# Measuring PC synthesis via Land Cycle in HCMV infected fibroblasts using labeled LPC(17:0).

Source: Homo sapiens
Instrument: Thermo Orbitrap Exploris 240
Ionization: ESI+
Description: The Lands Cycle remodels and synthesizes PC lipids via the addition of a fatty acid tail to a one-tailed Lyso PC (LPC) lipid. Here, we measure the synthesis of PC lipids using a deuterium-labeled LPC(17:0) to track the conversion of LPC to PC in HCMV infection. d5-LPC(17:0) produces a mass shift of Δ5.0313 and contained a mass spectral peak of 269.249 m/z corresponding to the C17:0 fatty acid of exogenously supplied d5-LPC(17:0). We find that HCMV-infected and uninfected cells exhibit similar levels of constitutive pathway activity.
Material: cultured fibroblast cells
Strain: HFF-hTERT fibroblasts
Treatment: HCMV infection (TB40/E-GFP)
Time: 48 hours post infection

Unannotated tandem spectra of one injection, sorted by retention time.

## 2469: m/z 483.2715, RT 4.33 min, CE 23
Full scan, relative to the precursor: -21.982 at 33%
# m/z, intensité
56.0771, 4.5
121.1281, 5.3
261.9732, 7.0
354.3028, 4.8
396.1757, 5.3
399.3239, 5.7
471.2770, 5.8
483.2720, 100.0

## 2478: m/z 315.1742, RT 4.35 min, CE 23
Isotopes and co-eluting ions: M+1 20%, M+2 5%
# m/z, intensité
56.0540, 50.1
67.0981, 54.9
75.9016, 50.7
161.9583, 54.3
202.0656, 100.0

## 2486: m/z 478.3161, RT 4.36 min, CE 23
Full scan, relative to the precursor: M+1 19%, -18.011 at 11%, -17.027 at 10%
# m/z, intensité
58.0415, 96.4
212.9271, 100.0
247.7504, 97.2

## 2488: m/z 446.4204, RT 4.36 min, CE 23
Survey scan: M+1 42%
# m/z, intensité
51.9462, 4.0
173.8306, 4.0
190.9204, 3.1
190.9437, 3.9
218.8211, 4.1
248.2753, 3.6
262.9389, 3.7
289.9438, 3.4
340.1600, 3.7
429.1455, 4.2
446.4201, 100.0

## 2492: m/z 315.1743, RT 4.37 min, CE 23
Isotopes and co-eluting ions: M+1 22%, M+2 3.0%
# m/z, intensité
115.8660, 22.8
116.8421, 24.3
175.9260, 29.4
255.2319, 100.0

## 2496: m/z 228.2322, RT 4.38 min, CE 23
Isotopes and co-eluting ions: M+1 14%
# m/z, intensité
228.2319, 100.0

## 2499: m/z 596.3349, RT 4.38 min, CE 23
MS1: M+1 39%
# m/z, intensité
76.9859, 5.5
184.0733, 100.0
202.0657, 8.1
335.7658, 5.2
596.3353, 11.9

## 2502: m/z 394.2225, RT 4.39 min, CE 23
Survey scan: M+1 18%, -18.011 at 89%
# m/z, intensité
53.9936, 77.4
133.8846, 82.1
200.2385, 100.0
254.1022, 91.1
339.0016, 84.3
345.7677, 88.1

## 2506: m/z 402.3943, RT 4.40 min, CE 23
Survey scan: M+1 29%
# m/z, intensité
71.0950, 1.5
208.9925, 1.3
283.2633, 2.7
402.3939, 100.0

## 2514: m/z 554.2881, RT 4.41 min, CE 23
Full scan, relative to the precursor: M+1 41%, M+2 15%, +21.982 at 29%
# m/z, intensité
73.9165, 6.5
110.9011, 6.2
170.7959, 6.2
209.9149, 6.5
265.7896, 7.6
413.2689, 100.0

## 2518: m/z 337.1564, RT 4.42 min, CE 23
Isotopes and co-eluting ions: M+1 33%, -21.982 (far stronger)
# m/z, intensité
74.9976, 7.4
96.9556, 7.7
131.1761, 8.2
153.0756, 7.4
159.8447, 7.0
203.2360, 7.3
331.6623, 6.8
337.1563, 100.0

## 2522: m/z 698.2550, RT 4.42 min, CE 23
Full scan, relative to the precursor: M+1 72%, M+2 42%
# m/z, intensité
88.9780, 48.6
114.1462, 34.6
150.9221, 42.7
221.0845, 37.9
222.7608, 36.2
239.0954, 100.0
295.1036, 52.9
299.0612, 39.5
317.9018, 35.5
327.1272, 37.2
369.1223, 78.0
443.3689, 37.5
502.2831, 30.8
527.5320, 35.5

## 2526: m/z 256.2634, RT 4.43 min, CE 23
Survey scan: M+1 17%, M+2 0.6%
# m/z, intensité
256.2632, 100.0

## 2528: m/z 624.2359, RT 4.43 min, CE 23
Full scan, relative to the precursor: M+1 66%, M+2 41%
# m/z, intensité
113.0065, 19.7
117.1084, 16.9
184.0735, 100.0
198.8596, 20.5
383.9214, 18.4
434.1202, 20.7

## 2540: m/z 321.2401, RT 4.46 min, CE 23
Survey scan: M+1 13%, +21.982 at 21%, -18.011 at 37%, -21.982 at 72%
# m/z, intensité
88.9782, 1.6
89.0229, 1.8
95.8803, 1.6
97.9415, 1.6
321.2400, 100.0

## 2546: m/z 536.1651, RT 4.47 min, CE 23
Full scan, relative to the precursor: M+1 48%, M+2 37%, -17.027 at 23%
# m/z, intensité
76.9719, 22.9
125.8356, 20.8
178.8297, 21.7
184.0735, 63.2
202.0658, 35.9
202.0889, 38.1
235.0822, 20.6
281.0506, 45.0
299.0616, 100.0
415.0364, 36.9
426.4623, 22.1
503.1102, 23.9

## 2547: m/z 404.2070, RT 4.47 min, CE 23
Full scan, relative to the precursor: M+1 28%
# m/z, intensité
50.9016, 47.5
96.9883, 43.6
202.0888, 100.0

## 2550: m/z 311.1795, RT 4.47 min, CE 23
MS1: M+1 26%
# m/z, intensité
91.0544, 73.5
105.0697, 100.0
176.0897, 61.2
311.1808, 63.9

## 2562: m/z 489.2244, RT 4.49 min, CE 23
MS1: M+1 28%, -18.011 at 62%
# m/z, intensité
63.8547, 3.3
69.3222, 3.4
93.2705, 3.7
94.1988, 3.3
139.9977, 3.4
142.7228, 3.3
149.5852, 3.7
162.8470, 3.6
489.2249, 100.0

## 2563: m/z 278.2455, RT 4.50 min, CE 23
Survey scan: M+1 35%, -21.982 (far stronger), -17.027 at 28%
# m/z, intensité
71.9901, 17.5
155.9604, 17.9
225.2098, 18.5
278.2453, 100.0

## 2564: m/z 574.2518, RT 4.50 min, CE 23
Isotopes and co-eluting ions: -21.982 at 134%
# m/z, intensité
106.0354, 3.3
117.0369, 3.3
184.0731, 6.8
344.8857, 3.0
456.3994, 3.1
463.2211, 5.0
528.2440, 11.1
574.2502, 100.0

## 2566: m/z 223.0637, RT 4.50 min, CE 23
# m/z, intensité
135.0807, 9.3
207.0328, 14.8
223.0636, 100.0

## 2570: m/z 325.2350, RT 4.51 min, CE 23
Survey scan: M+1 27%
# m/z, intensité
56.9845, 2.7
81.0155, 2.5
91.0119, 2.7
120.0838, 2.7
194.8205, 3.2
221.0954, 3.0
318.8513, 2.8
325.2349, 100.0

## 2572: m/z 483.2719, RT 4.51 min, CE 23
# m/z, intensité
115.9528, 78.1
124.9883, 76.4
155.1535, 81.0
203.8383, 83.2
435.6861, 86.8
467.3579, 100.0

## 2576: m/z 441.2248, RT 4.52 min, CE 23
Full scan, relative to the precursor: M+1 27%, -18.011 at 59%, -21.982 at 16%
# m/z, intensité
74.1065, 2.2
93.9096, 1.9
122.1504, 2.0
174.8752, 1.9
396.6997, 2.5
441.2242, 100.0

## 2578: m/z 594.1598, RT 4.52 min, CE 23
# m/z, intensité
65.0412, 5.5
78.0120, 4.3
156.1232, 4.6
184.0733, 100.0
567.8522, 4.7

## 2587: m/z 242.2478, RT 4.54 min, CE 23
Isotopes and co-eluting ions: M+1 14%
# m/z, intensité
242.2477, 100.0

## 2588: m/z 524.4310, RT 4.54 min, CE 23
# m/z, intensité
167.9798, 3.2
184.0733, 100.0
185.0769, 13.7
186.0778, 8.4
202.0655, 2.2
245.2266, 3.2
263.2368, 5.2
280.2634, 6.2
298.2743, 2.7
319.2994, 3.4
336.3268, 2.7
339.2898, 2.7
481.2304, 7.7
524.4318, 9.4

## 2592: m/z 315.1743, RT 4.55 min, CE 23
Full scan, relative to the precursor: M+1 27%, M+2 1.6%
# m/z, intensité
55.4381, 94.2
58.8272, 87.5
71.4602, 72.3
98.5191, 86.3
101.5415, 83.9
162.7911, 97.0
198.2098, 81.8
214.6807, 86.5
285.5251, 100.0

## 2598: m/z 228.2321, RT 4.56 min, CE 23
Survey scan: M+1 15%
# m/z, intensité
228.2321, 100.0

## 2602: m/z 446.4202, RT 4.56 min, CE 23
# m/z, intensité
157.8855, 3.5
169.0813, 4.0
220.0826, 3.8
411.1880, 3.8
429.1465, 7.5
446.4207, 100.0

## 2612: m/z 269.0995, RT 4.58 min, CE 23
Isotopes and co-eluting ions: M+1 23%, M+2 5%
# m/z, intensité
202.0656, 0.6
269.0993, 100.0

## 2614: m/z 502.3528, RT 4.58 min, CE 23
# m/z, intensité
64.0419, 2.8
96.9280, 2.8
120.9660, 11.8
143.1439, 3.0
149.0233, 12.2
164.0084, 43.8
223.0965, 2.7
263.2373, 4.1
280.2648, 3.0
281.0513, 3.0
299.0626, 3.7
303.0269, 2.7
339.2892, 20.4
361.2736, 13.4
415.0358, 3.9
459.2481, 100.0
502.3524, 6.1

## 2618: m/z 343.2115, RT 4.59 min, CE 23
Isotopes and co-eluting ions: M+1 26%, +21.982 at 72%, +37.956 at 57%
# m/z, intensité
55.0765, 100.0
141.9681, 94.5

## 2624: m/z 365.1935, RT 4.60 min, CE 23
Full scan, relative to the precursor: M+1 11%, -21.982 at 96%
# m/z, intensité
113.0723, 3.3
221.8816, 3.7
235.1429, 3.4
249.7896, 3.8
365.1929, 100.0

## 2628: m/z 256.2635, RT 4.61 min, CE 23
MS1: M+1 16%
# m/z, intensité
256.2633, 100.0

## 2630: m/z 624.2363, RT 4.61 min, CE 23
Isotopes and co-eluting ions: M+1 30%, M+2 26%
# m/z, intensité
127.0226, 9.0
184.0734, 100.0
185.0776, 9.1
239.0948, 9.4
283.0190, 11.0
295.1024, 12.0
444.2560, 15.9
497.1697, 9.5

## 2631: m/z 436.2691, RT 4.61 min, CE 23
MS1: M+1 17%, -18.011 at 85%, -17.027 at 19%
# m/z, intensité
75.9885, 100.0
80.9880, 92.0
103.0234, 95.0
111.9744, 91.8
115.0252, 87.7
137.0098, 92.9
195.8349, 98.5
239.1590, 86.3
286.0539, 79.1
311.3751, 89.7
347.0022, 87.5

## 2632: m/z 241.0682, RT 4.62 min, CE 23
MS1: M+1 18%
# m/z, intensité
138.1825, 37.1
146.8137, 48.6
202.0657, 72.8
241.0684, 100.0

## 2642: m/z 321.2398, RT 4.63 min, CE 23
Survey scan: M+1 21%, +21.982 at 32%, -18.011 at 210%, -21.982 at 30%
# m/z, intensité
58.0684, 1.7
174.9731, 1.8
267.9474, 1.7
268.0457, 2.0
321.2403, 100.0
